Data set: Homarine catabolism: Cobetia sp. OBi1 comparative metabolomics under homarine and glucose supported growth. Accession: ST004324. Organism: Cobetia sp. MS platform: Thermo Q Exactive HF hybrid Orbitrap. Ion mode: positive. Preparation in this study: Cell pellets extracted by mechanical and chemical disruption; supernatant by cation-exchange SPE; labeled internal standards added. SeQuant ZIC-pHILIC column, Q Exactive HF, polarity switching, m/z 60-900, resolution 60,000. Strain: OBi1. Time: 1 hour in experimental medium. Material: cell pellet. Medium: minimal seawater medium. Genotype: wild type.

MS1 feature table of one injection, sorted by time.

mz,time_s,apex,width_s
708.511,609,7.4e3,12
148.112,609,7.4e3,12
167.154,610,5.8e4,70
233.063,610,2.9e4,19
385.099,610,1.1e4,13
220.075,610,1.1e4,18
339.086,610,8.9e3,12
361.067,610,8.1e3,10
205.068,611,6.4e4,15
189.985,611,2.0e4,15
305.084,611,9.1e3,11
154.025,611,7.7e3,8
106.972,611,7.6e3,24
148.097,612,5.3e4,13
143.094,612,2.3e4,32
257.153,612,7.4e3,16
180.087,613,4.1e4,17
261.145,613,3.6e4,12
278.995,613,1.3e4,19
202.069,613,1.1e4,25
188.128,613,9.4e3,26
256.264,613,7.5e3,27
191.103,614,1.4e4,13
82.066,614,9.5e3,19
190.045,614,8.2e3,7
128.071,615,5.1e4,15
135.048,615,2.5e4,46
140.959,615,1.6e4,28
124.043,615,1.5e4,9
126.074,615,1.2e4,31
300.977,615,8.4e3,6
332.075,616,1.3e4,17
354.099,618,3.6e4,48
400.888,618,2.2e4,39
278.903,618,2.2e4,24
218.936,618,1.5e4,18
131.163,618,7.6e3,19
75.094,619,1.4e4,53
810.134,620,3.4e4,18
834.121,620,2.5e4,19
97.992,620,1.7e4,47
106.075,620,1.1e4,46
122.006,620,1.1e4,26
399.891,620,7.5e3,16
128.954,621,8.3e4,27
141.051,621,3.3e4,49
144.928,621,2.4e4,24
78.956,621,1.6e4,32
493.777,621,1.5e4,24
228.048,621,1.1e4,4
174.113,621,1.0e4,52
391.961,621,1.0e4,26
856.101,621,7.9e3,6
158.118,621,7.8e3,27
301.083,622,5.3e4,13
208.935,622,2.2e4,36
107.967,622,1.4e4,36
222.950,623,8.5e3,19
165.071,624,8.9e3,27
71.069,624,8.0e3,7
246.243,625,2.0e4,47
345.046,626,2.2e4,14
214.984,626,2.2e4,24
133.105,626,1.6e4,14
210.058,626,1.0e4,48
145.097,626,8.9e3,28
250.942,626,8.2e3,15
220.082,627,7.9e4,12
323.064,627,5.2e4,13
62.982,627,3.7e4,36
263.074,627,3.0e4,11
269.035,627,2.8e4,39
122.072,627,2.1e4,38
242.064,627,2.0e4,10
272.143,627,1.5e4,21
312.117,627,1.3e4,10
225.035,627,1.2e4,17
333.087,627,1.1e4,10
253.148,627,1.1e4,9
494.278,627,9.8e3,18
104.037,627,9.8e3,24
384.007,627,9.8e3,8
396.916,627,9.5e3,33
156.138,627,7.4e3,7
260.161,628,8.9e4,12
203.139,628,8.2e4,11
112.062,628,6.8e4,19
272.970,628,4.0e4,42
177.087,628,2.9e4,12
200.968,628,2.2e4,22
86.097,628,2.1e4,38
181.997,628,1.7e4,41
120.056,628,1.7e4,13
124.042,628,1.6e4,19
203.041,628,1.5e4,14
405.098,628,1.3e4,7
349.206,628,1.2e4,6
217.089,628,1.2e4,5
329.280,628,1.1e4,44
120.081,628,1.1e4,11
172.153,628,1.1e4,50
97.051,628,9.0e3,6
216.067,628,7.6e3,6
207.018,629,5.9e4,54
184.046,629,4.6e4,12
96.056,629,3.3e4,26
92.071,629,2.6e4,56
141.983,629,1.6e4,26
226.129,629,1.3e4,11
179.064,629,1.3e4,40
181.029,629,1.2e4,13
158.986,629,1.1e4,29
196.013,629,8.0e3,12
138.969,629,7.6e3,5
193.002,630,5.5e4,51
259.148,630,5.1e4,58
165.051,630,4.4e4,12
365.106,630,3.8e4,42
186.953,630,3.6e4,33
250.051,630,3.6e4,44
313.996,630,3.5e4,42
261.121,630,3.5e4,16
232.120,630,3.5e4,29
385.004,630,3.2e4,9
179.056,630,2.9e4,9
176.092,630,2.7e4,24
368.099,630,2.7e4,47
219.027,630,2.7e4,10
140.057,630,2.2e4,30
112.051,630,2.0e4,63
178.059,630,1.7e4,15
132.077,630,1.7e4,47
474.894,630,1.6e4,19
188.948,630,1.4e4,38
283.040,630,1.4e4,9
469.938,630,1.2e4,38
423.023,630,1.1e4,9
185.128,630,1.0e4,43
316.188,630,8.2e3,35
140.037,630,8.1e3,37
186.197,630,8.0e3,44
244.079,631,5.9e4,9
178.986,631,5.5e4,44
261.108,631,5.0e4,12
281.030,631,4.5e4,8
139.988,631,3.7e4,52
100.087,631,2.8e4,60
307.027,631,2.5e4,8
209.013,631,2.4e4,41
165.067,631,2.2e4,51
91.051,631,2.1e4,53
193.095,631,2.0e4,16
302.071,631,1.6e4,11
117.102,631,1.4e4,22
79.990,631,1.3e4,15
115.095,631,1.3e4,56
166.059,631,1.1e4,40
65.020,631,9.6e3,12
73.065,631,9.5e3,33
216.096,631,9.3e3,32
286.249,631,8.2e3,8
217.107,631,8.1e3,21
261.058,632,7.3e4,9
241.030,632,6.8e4,7
60.058,632,4.5e4,4
198.097,632,4.0e4,12
283.090,632,2.8e4,9
180.982,632,2.1e4,37
89.071,632,1.8e4,62
183.010,632,1.4e4,22
273.254,632,1.3e4,47
257.004,632,1.3e4,4
73.085,632,1.2e4,59
268.155,632,1.1e4,44
107.090,632,8.4e3,29
288.069,633,1.6e4,8
114.066,633,9.8e3,45
313.051,634,9.3e4,7
509.110,634,1.8e4,5
329.025,634,1.8e4,7
323.022,634,1.2e4,5
399.110,634,1.1e4,45
164.092,634,1.1e4,13
122.081,634,1.0e4,14
176.103,634,7.9e3,14
502.157,635,9.0e4,8
106.066,635,1.1e4,18
68.050,635,9.7e3,7
154.086,635,8.7e3,38
144.081,635,8.1e3,12
263.070,636,8.6e4,9
116.107,636,4.2e4,73
181.015,636,3.2e4,30
168.032,636,2.4e4,6
400.999,636,2.2e4,6
94.042,636,1.9e4,13
582.134,636,1.8e4,8
175.091,636,1.6e4,16
158.071,636,1.6e4,15
541.050,636,1.4e4,6
141.066,636,1.3e4,20
248.077,636,1.3e4,8
104.107,636,1.3e4,26
128.082,636,1.2e4,48
126.092,636,1.1e4,12
456.027,636,9.7e3,28
141.102,636,8.6e3,11
256.264,636,8.1e3,7
648.273,637,8.3e4,9
149.014,637,3.9e4,53
182.067,637,3.4e4,14
93.045,637,2.9e4,48
185.042,637,1.2e4,4
94.053,637,1.0e4,12
108.057,637,8.7e3,6
247.129,637,7.7e3,6
372.150,638,9.1e4,10
330.140,638,7.8e4,10
341.103,638,6.5e4,50
147.984,638,4.5e4,58
132.066,638,4.2e4,10
352.117,638,4.2e4,8
637.125,638,4.0e4,20
176.139,638,2.6e4,56
158.081,638,2.4e4,21
575.122,638,2.3e4,8
342.169,638,2.2e4,9
251.991,638,2.0e4,59
144.138,638,1.7e4,21
170.100,638,1.5e4,28
161.129,638,1.3e4,22
198.124,638,1.3e4,54
256.166,638,9.9e3,15
261.145,639,9.7e4,11
223.097,639,5.6e4,70
114.055,639,4.1e4,26
495.113,639,3.8e4,7
182.165,639,3.7e4,69
436.112,639,3.5e4,9
199.181,639,1.9e4,30
113.046,639,1.7e4,16
193.134,639,1.7e4,18
202.180,639,1.5e4,28
328.187,639,1.1e4,6
164.136,639,1.0e4,7
89.080,640,5.2e4,66
257.153,640,1.9e4,18
827.216,640,1.9e4,9
399.161,641,9.0e4,10
340.036,641,4.6e4,10
313.143,641,3.1e4,18
87.056,641,2.3e4,67
242.223,641,2.2e4,13
241.155,641,2.2e4,58
390.087,641,1.8e4,5
133.134,641,1.8e4,23
109.076,641,1.8e4,58
270.148,641,1.7e4,25
215.103,641,1.4e4,8
229.199,641,1.4e4,25
210.197,641,1.4e4,43
555.196,642,3.8e4,11
134.100,642,3.5e4,10
329.280,642,2.0e4,7
95.086,642,1.9e4,63
108.081,642,1.8e4,61
332.083,643,5.2e4,15
157.080,643,3.1e4,5
157.170,643,2.3e4,10
91.055,643,2.3e4,12
73.040,643,2.1e4,63
284.860,643,1.9e4,8
287.376,643,1.8e4,7
102.067,643,1.1e4,29
252.144,644,7.5e4,65
99.045,644,6.0e4,10
107.034,644,5.8e4,10
290.269,644,4.7e4,25
158.154,644,2.7e4,25
356.155,644,2.6e4,11
156.991,644,2.6e4,48
139.050,644,2.1e4,23
562.179,644,2.0e4,7
135.102,644,1.8e4,63
822.272,644,1.4e4,6
69.034,645,5.0e4,12
126.055,645,3.7e4,10
81.034,645,3.6e4,11
343.055,645,2.1e4,10
343.296,645,2.0e4,13
82.066,646,4.9e4,11
112.076,646,4.2e4,68
237.911,646,2.4e4,27
111.064,646,2.3e4,7
260.053,646,1.9e4,9
157.061,646,1.7e4,5
147.541,646,4.9e4,11
148.060,646,3.4e4,23
129.665,646,3.1e4,10
130.436,646,2.5e4,5
151.012,646,1.9e4,53
146.614,647,5.5e4,11
172.116,647,4.7e4,68
388.145,647,3.7e4,7
567.134,647,3.3e4,9
71.050,647,3.0e4,12
85.051,647,2.3e4,9
118.123,647,2.2e4,66
132.965,647,1.8e4,36
112.040,648,6.6e4,10
107.061,648,5.2e4,15
205.130,648,5.1e4,8
103.956,648,3.7e4,60
106.053,648,3.4e4,32
60.067,648,2.8e4,17
153.074,648,2.6e4,15
413.987,648,2.5e4,43
158.165,649,4.3e4,59
309.129,649,4.3e4,12
95.013,649,4.1e4,10
85.042,649,4.0e4,11
101.108,649,2.6e4,59
142.123,649,2.2e4,20
102.075,650,5.4e4,14
415.156,651,9.1e4,11
130.086,651,3.2e4,20
130.436,651,2.5e4,5
358.164,652,3.6e4,5
437.138,653,9.2e4,7
293.145,653,8.8e4,8
177.055,653,5.5e4,71
225.207,653,5.0e4,62
230.248,653,3.1e4,34
313.051,655,7.7e4,9
151.048,656,5.2e4,6
130.967,656,3.4e4,57
138.091,657,6.9e4,102
605.416,658,6.4e4,14
274.274,658,9.2e4,105
262.025,658,8.8e4,14
136.087,659,7.0e4,17
84.058,661,9.7e4,20
81.045,661,8.7e4,137
227.058,661,8.2e4,20
114.079,662,9.5e4,11
431.033,662,8.8e4,14
158.560,662,8.4e4,11
370.053,662,4.3e4,11
122.097,663,7.2e4,131
203.053,664,9.5e4,14
339.128,664,8.0e4,5
132.102,664,6.4e4,88
208.064,664,6.2e4,7
426.048,665,8.2e4,16
724.083,665,5.6e4,9
812.140,665,4.1e4,7
193.002,667,6.4e4,16
166.065,667,5.1e4,11
268.085,668,6.2e4,10
147.984,669,4.5e4,17
157.134,670,4.1e4,16
377.056,670,4.9e4,12
95.069,670,3.5e4,11
112.087,670,3.5e4,6
62.982,670,3.2e4,10
132.077,670,2.0e4,11
61.048,671,6.2e4,57
161.092,671,6.1e4,13
96.056,671,4.9e4,21
69.045,671,3.7e4,24
139.988,671,3.7e4,12
290.269,671,3.6e4,41
88.040,671,3.3e4,7
212.074,671,2.9e4,8
145.979,671,2.5e4,6
125.108,671,2.3e4,9
86.097,671,2.3e4,13
96.064,673,2.2e4,7
71.050,673,1.5e4,4
122.072,673,1.4e4,8
95.086,673,1.2e4,6
123.055,674,8.9e4,15
228.027,674,5.1e4,10
368.098,674,3.6e4,11
246.145,674,2.9e4,8
250.941,674,1.3e4,5
316.023,675,3.6e4,9
149.013,675,2.9e4,9
234.035,675,2.4e4,8
250.051,675,2.4e4,9
284.197,675,1.9e4,8
337.124,676,5.3e4,10
138.066,676,2.4e4,6
269.035,676,2.3e4,11
180.982,676,1.6e4,8
294.040,677,9.3e4,9
407.080,677,3.2e4,9
276.119,677,2.4e4,8
123.092,677,1.7e4,7
129.102,677,1.7e4,6
